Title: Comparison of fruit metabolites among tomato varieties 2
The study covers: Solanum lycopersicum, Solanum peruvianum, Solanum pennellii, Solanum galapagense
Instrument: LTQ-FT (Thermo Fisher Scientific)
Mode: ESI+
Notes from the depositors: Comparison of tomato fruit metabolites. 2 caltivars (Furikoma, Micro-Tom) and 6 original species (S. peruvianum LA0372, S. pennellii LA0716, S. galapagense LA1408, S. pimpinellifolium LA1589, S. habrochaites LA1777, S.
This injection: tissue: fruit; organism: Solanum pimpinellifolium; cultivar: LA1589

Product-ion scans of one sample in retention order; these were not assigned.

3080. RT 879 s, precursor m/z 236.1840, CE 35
moz=86.101; intensity=1000
moz=87.096; intensity=574
moz=219.152; intensity=38

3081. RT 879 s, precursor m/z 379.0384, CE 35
moz=310.032; intensity=378
moz=310.969; intensity=1000

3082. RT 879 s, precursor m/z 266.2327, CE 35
moz=123.140; intensity=66
moz=177.185; intensity=98
moz=202.039; intensity=32
moz=222.142; intensity=1000
moz=223.197; intensity=101
moz=231.056; intensity=30
moz=238.004; intensity=61
moz=248.151; intensity=158
moz=249.132; intensity=103
moz=257.769; intensity=270

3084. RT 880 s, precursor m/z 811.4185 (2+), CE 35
moz=666.185; intensity=115
moz=680.257; intensity=408
moz=680.986; intensity=137
moz=723.057; intensity=155
moz=728.207; intensity=57
moz=736.962; intensity=1000
moz=737.912; intensity=35
moz=788.330; intensity=153
moz=788.933; intensity=73
moz=793.653; intensity=104
moz=802.182; intensity=63
moz=1065.487; intensity=39
moz=1066.474; intensity=68
moz=1164.532; intensity=90
moz=1165.542; intensity=164
moz=1166.514; intensity=52
moz=1222.498; intensity=68

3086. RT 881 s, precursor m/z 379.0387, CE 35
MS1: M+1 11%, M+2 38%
moz=309.993; intensity=303
moz=310.973; intensity=1000

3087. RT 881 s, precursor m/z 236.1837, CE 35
moz=86.092; intensity=1000
moz=166.099; intensity=79

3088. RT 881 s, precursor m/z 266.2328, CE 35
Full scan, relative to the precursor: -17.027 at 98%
moz=123.127; intensity=51
moz=159.173; intensity=31
moz=177.154; intensity=179
moz=184.184; intensity=63
moz=201.953; intensity=180
moz=222.117; intensity=1000
moz=223.197; intensity=121
moz=231.036; intensity=38
moz=237.920; intensity=231
moz=239.118; intensity=37
moz=248.148; intensity=200
moz=249.134; intensity=92
moz=258.315; intensity=115

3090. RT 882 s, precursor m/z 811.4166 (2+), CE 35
moz=666.258; intensity=127
moz=680.238; intensity=445
moz=681.103; intensity=170
moz=722.794; intensity=141
moz=723.539; intensity=41
moz=728.481; intensity=38
moz=736.821; intensity=1000
moz=737.612; intensity=247
moz=788.413; intensity=208
moz=793.588; intensity=83
moz=802.115; intensity=35
moz=995.449; intensity=37
moz=1065.455; intensity=39
moz=1066.458; intensity=76
moz=1164.660; intensity=122
moz=1165.517; intensity=166
moz=1166.421; intensity=62
moz=1222.489; intensity=66

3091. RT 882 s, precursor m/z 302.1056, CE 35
moz=181.087; intensity=1000
moz=284.075; intensity=61
moz=285.306; intensity=42

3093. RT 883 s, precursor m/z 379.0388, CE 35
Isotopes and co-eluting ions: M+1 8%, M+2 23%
moz=309.976; intensity=304
moz=310.944; intensity=1000

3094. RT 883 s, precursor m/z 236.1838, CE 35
moz=81.050; intensity=131
moz=106.080; intensity=185
moz=106.979; intensity=219
moz=126.167; intensity=366
moz=153.041; intensity=104
moz=155.177; intensity=161
moz=162.930; intensity=89
moz=189.899; intensity=106
moz=190.869; intensity=297
moz=200.156; intensity=56
moz=208.159; intensity=409
moz=218.137; intensity=1000
moz=219.137; intensity=934
moz=221.221; intensity=119

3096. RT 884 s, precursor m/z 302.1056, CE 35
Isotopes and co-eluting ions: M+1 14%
moz=181.125; intensity=1000
moz=284.252; intensity=69
moz=285.225; intensity=45
moz=293.184; intensity=31
